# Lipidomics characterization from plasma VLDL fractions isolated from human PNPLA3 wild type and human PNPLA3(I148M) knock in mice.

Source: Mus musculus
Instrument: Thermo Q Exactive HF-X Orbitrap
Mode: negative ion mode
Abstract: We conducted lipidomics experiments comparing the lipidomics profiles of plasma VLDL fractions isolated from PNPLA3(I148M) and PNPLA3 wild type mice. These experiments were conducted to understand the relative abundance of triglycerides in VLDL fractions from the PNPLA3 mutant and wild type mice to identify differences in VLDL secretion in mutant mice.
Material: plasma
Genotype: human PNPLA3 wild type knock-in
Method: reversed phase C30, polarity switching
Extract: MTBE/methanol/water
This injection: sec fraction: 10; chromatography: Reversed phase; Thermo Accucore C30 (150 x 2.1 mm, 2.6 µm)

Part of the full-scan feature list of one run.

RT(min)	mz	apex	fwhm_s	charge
25.39	276.974	1.3e5	6	-
25.39	266.911	1.2e5	11	-
25.39	471.232	9.9e4	5	-
25.39	566.903	9.8e4	5	-
25.39	236.114	8.5e4	4	-
25.39	301.153	8.5e4	5	-
25.39	485.212	8.2e4	6	-
25.39	396.892	7.8e4	6	-
25.39	315.132	7.8e4	4	-
25.39	417.175	7.7e4	6	-
25.39	255.110	7.5e4	10	-
25.39	322.904	7.4e4	7	-
25.39	235.933	7.0e4	4	-
25.39	380.169	6.0e4	4	-
25.40	296.136	1.9e5	5	-
25.40	249.002	1.7e5	14	-
25.40	273.085	1.6e5	5	-
25.40	487.228	1.2e5	6	-
25.40	368.169	8.9e4	7	-
25.40	493.820	7.4e4	10	-
25.40	469.217	7.3e4	4	-
25.41	272.959	1.3e5	6	-
25.41	208.073	9.5e4	19	-
25.43	288.937	1.4e5	8	-
25.44	250.160	6.3e4	13	-
25.48	301.889	1.4e5	9	-
25.48	303.887	1.1e5	13	-
25.48	282.943	6.5e4	20	-
25.49	248.945	1.4e5	10	-
25.49	209.927	1.3e5	5	-
25.49	247.983	1.2e5	12	-
25.49	230.041	5.6e4	22	-
25.50	259.936	1.6e5	16	-
25.50	301.524	5.2e4	7	-
25.53	212.911	1.8e5	14	-
25.53	248.731	7.1e4	17	-
25.55	288.140	6.9e4	17	-
25.59	205.839	2.3e5	3	-
25.59	283.856	1.5e5	6	-
25.59	222.878	1.4e5	13	-
25.59	220.877	1.3e5	12	-
25.59	229.921	1.1e5	6	-
25.59	219.879	9.1e4	7	-
25.59	224.880	6.2e4	14	-
25.59	371.902	5.0e4	7	-
25.61	216.879	9.3e4	16	-
25.61	273.034	9.0e4	5	-
25.61	221.879	5.5e4	17	-
25.62	229.937	2.4e5	5	-
25.62	241.947	2.4e5	6	-
25.62	209.927	1.7e5	5	-
25.62	307.937	1.5e5	7	-
25.62	285.909	9.9e4	6	-
25.62	361.891	5.9e4	5	-
25.62	275.880	5.7e4	6	-
25.70	203.060	1.1e5	27	-
25.76	372.902	1.5e5	32	-
25.78	226.918	6.1e4	21	-
25.81	233.126	1.1e5	26	-
25.82	225.897	1.6e5	4	-
25.84	440.890	9.4e4	33	-
25.85	434.872	7.6e4	23	-
25.85	502.860	5.6e4	26	-
25.87	570.848	5.6e4	19	-
25.87	508.877	5.1e4	36	-
25.88	248.906	1.5e5	20	-
25.88	248.940	9.7e4	15	-
25.88	330.112	5.1e4	11	-
25.91	229.937	2.2e5	4	-
25.91	250.981	2.0e5	4	-
25.91	365.884	9.9e4	8	-
25.91	275.880	6.2e4	15	-
25.91	322.887	4.9e4	17	-
25.94	272.899	6.8e4	86	-
25.96	249.002	9.7e4	33	-
26.05	215.129	5.5e4	28	-
26.08	249.043	2.4e5	9	-
26.26	393.943	5.1e4	14	-
26.29	249.964	5.7e4	85	-
26.33	365.884	5.6e4	14	-
26.36	446.906	5.6e4	77	-
26.41	219.098	6.5e4	88	-
26.45	348.859	2.0e5	7	-
26.45	303.914	1.9e5	6	-
26.45	215.868	1.5e5	4	-
26.45	390.872	1.0e5	7	-
26.45	217.865	8.7e4	10	-
26.45	229.937	8.2e4	5	-
26.52	248.997	6.7e4	39	-
26.55	224.935	5.7e4	17	-
26.64	248.901	2.1e5	5	-
26.64	352.854	1.2e5	6	-
26.64	249.050	9.4e4	5	-
26.64	248.945	5.9e4	9	-
26.66	249.006	7.1e4	4	-
26.72	248.905	1.4e5	6	-
26.75	249.047	2.0e5	7	-
26.90	440.889	4.9e4	11	-
26.95	248.901	2.3e5	9	-
26.95	236.930	2.2e5	4	-
